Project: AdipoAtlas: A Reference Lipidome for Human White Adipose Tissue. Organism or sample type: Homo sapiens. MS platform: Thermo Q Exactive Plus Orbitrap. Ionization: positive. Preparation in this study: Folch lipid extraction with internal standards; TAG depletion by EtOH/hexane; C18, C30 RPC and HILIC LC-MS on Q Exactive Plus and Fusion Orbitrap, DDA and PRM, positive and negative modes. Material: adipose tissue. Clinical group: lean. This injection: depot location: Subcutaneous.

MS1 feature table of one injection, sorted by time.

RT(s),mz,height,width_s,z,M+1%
329,103.132,1.2e7,2,-,-
330,141.000,7.9e6,7,-,-
331,215.089,2.4e6,7,-,-
331,158.027,2.4e7,8,-,-
331,146.980,5.6e6,7,-,-
332,141.000,7.9e6,7,-,-
333,226.952,2.6e6,7,-,-
334,214.084,2.3e6,14,-,-
334,149.023,1.9e6,14,-,-
336,146.980,5.4e6,5,-,-
338,158.027,2.5e7,6,-,-
338,103.132,1.2e7,2,-,-
338,141.001,7.6e6,4,-,-
338,103.956,3.2e6,10,-,-
338,214.084,2.3e6,10,-,-
342,146.980,5.5e6,4,-,-
343,103.956,3.0e6,5,-,-
344,158.027,2.4e7,4,-,-
344,144.982,1.2e7,8,-,-
344,118.087,2.7e6,10,-,-
344,146.980,5.4e6,4,-,-
345,103.132,1.2e7,8,-,-
345,215.089,2.3e6,8,-,-
345,214.084,2.1e6,9,-,-
346,100.076,4.1e6,17,-,-
347,103.132,1.2e7,3,-,-
347,144.982,1.1e7,4,-,-
347,103.956,2.6e6,4,-,-
347,149.023,2.2e6,15,-,-
348,199.189,1.9e6,3,1,8
349,146.980,5.4e6,6,-,-
349,226.952,2.7e6,11,-,-
349,158.027,2.4e7,4,-,-
350,103.956,2.9e6,4,-,-
351,141.000,7.7e6,3,-,-
351,214.084,2.3e6,6,-,-
352,144.982,1.1e7,5,-,-
352,149.023,2.0e6,4,-,-
354,214.095,2.3e6,174,-,-
355,146.980,5.2e6,3,-,-
356,698.499,2.4e6,9,1,45
357,144.982,1.1e7,10,-,-
357,214.084,2.2e6,13,-,-
357,158.027,2.6e7,3,-,-
357,141.000,7.9e6,7,-,-
357,118.087,2.8e6,3,-,-
358,215.089,2.3e6,11,-,-
359,158.027,2.5e7,10,-,-
359,141.000,7.5e6,7,-,-
359,146.981,4.7e6,4,-,-
359,149.023,2.2e6,15,-,-
361,226.952,2.8e6,13,-,-
362,103.956,2.8e6,6,-,-
362,146.980,5.3e6,10,-,-
363,144.982,1.1e7,5,-,-
363,118.087,2.8e6,5,-,-
365,118.087,2.6e6,7,-,-
365,214.085,2.2e6,15,-,-
365,385.346,5.3e6,9,1,27
366,141.000,8.0e6,5,-,-
367,100.076,4.4e6,28,-,-
367,215.089,2.2e6,7,-,-
370,146.980,4.9e6,14,-,-
370,103.956,2.6e6,4,-,-
370,215.089,2.2e6,8,-,-
371,103.132,1.2e7,7,-,-
371,118.087,2.4e6,3,-,-
372,144.982,1.0e7,5,-,-
372,226.952,2.6e6,3,-,-
373,199.189,2.1e6,13,1,7
373,118.087,2.6e6,5,-,-
374,141.000,7.3e6,6,-,-
376,103.132,1.3e7,11,1,4
376,214.084,2.6e6,13,-,-
378,226.951,2.6e6,9,-,-
378,141.000,8.2e6,5,-,-
378,215.089,2.2e6,4,-,-
379,703.575,3.1e6,20,1,44
380,158.027,2.5e7,8,1,7
380,214.084,2.2e6,6,-,-
381,141.000,7.9e6,6,1,8
381,118.087,2.6e6,6,-,-
381,103.956,2.5e6,4,-,-
383,214.084,2.0e6,5,-,-
384,144.982,9.8e6,5,-,-
385,118.087,2.5e6,8,-,-
386,149.023,2.4e6,45,-,-
386,103.956,2.4e6,6,-,-
386,141.000,8.1e6,8,-,-
388,226.952,2.6e6,7,1,5
391,1194.818,1.5e7,6,1,81
391,1215.748,6.9e6,8,-,-
391,146.980,4.4e6,5,-,-
391,1199.774,3.9e6,7,1,76
391,1217.754,2.4e6,8,1,43
392,1216.751,5.2e6,8,-,-
392,215.089,2.3e6,13,-,-
394,158.027,2.5e7,6,1,7
394,103.132,1.2e7,6,-,-
394,214.084,2.3e6,17,-,-
395,144.982,9.7e6,3,-,-
397,158.027,2.5e7,5,-,-
397,141.000,7.8e6,16,-,-
397,226.952,2.6e6,5,-,-
397,118.087,2.5e6,9,-,-
397,214.084,2.2e6,7,-,-
398,146.980,4.3e6,8,-,-
400,226.952,3.0e6,4,-,-
402,118.087,2.3e6,5,-,-
402,430.381,2.8e6,11,1,29
402,452.363,2.0e6,10,1,34
403,215.089,2.2e6,10,-,-
403,100.076,4.4e6,36,-,-
404,158.027,2.5e7,5,-,-
404,214.084,2.6e6,8,-,-
405,103.132,1.2e7,4,-,-
405,782.569,2.4e6,21,-,-
406,146.980,4.7e6,8,-,-
406,158.027,2.4e7,4,-,-
406,226.952,2.7e6,7,-,-
408,144.982,9.7e6,10,-,-
411,103.132,1.2e7,7,-,-
411,118.087,2.8e6,9,-,-
411,158.027,2.6e7,5,-,-
412,758.569,5.6e6,24,-,-
412,214.084,2.3e6,9,-,-
412,215.089,2.1e6,21,-,-
413,759.573,2.6e6,23,-,-
414,144.982,1.0e7,6,-,-
414,146.980,4.5e6,11,-,-
414,103.956,2.8e6,18,-,-
414,226.952,2.8e6,7,-,-
415,103.132,1.3e7,5,-,-
415,118.087,2.7e6,5,-,-
417,561.449,2.1e6,9,1,40
418,141.000,7.9e6,11,-,-
419,118.087,2.6e6,5,-,-
419,214.084,2.4e6,11,-,-
419,199.189,2.2e6,13,-,-
420,141.000,7.8e6,7,-,-
420,103.956,2.5e6,6,1,3
420,144.982,9.5e6,5,-,-
420,753.613,2.5e6,24,-,-
421,158.027,2.6e7,3,-,-
425,158.027,2.3e7,2,-,-
425,708.511,5.5e6,10,1,48
425,100.076,4.4e6,56,-,-
425,722.502,3.4e6,11,1,43
425,707.491,2.4e6,9,1,47
425,764.574,2.3e6,8,1,53
426,663.454,7.4e7,9,1,46
426,685.435,1.7e7,11,1,48
426,701.409,1.1e7,12,1,48
426,103.956,2.4e6,7,-,-
426,214.084,2.1e6,5,-,-
426,680.480,1.5e7,9,1,45
426,118.087,2.5e6,6,-,-
426,1347.883,2.0e6,7,1,94
427,146.980,4.4e6,7,-,-
427,215.089,2.3e6,9,1,8
427,158.027,2.3e7,2,1,7
427,141.000,7.8e6,7,-,-
428,214.085,2.2e6,6,-,-
429,158.027,2.3e7,3,-,-
429,226.951,2.4e6,5,-,-
432,144.982,9.3e6,6,-,-
432,215.089,2.3e6,6,-,-
434,141.000,7.2e6,3,-,-
434,146.980,4.7e6,6,-,-
434,226.952,2.6e6,6,1,5
435,144.982,9.6e6,3,-,-
435,214.084,2.4e6,8,-,-
436,103.956,2.5e6,9,-,-
437,141.000,8.2e6,5,-,-
437,214.095,2.3e6,32,-,-
438,226.952,2.9e6,8,-,-
438,118.065,2.0e6,59,-,-
439,214.084,2.1e6,5,-,-
439,144.982,9.9e6,6,-,-
439,215.089,2.1e6,7,-,-
442,149.023,2.4e6,23,-,-
442,158.027,2.6e7,3,-,-
442,118.087,2.7e6,11,-,-
442,214.084,2.6e6,12,-,-
446,214.095,2.0e6,16,1,11
446,141.000,7.6e6,5,-,-
446,146.980,4.9e6,6,-,-
448,226.952,2.8e6,10,-,-
449,103.956,2.6e6,9,-,-
449,215.089,2.4e6,8,-,-
449,118.087,2.5e6,4,-,-
450,158.027,2.5e7,4,-,-
450,141.000,8.1e6,11,-,-
451,146.980,5.0e6,4,-,-
452,199.189,2.4e6,29,1,9
452,214.085,2.3e6,15,-,-
454,158.027,2.4e7,4,-,-
454,214.086,1.9e6,5,-,-
455,146.980,4.5e6,3,-,-
456,149.023,2.2e6,3,-,-
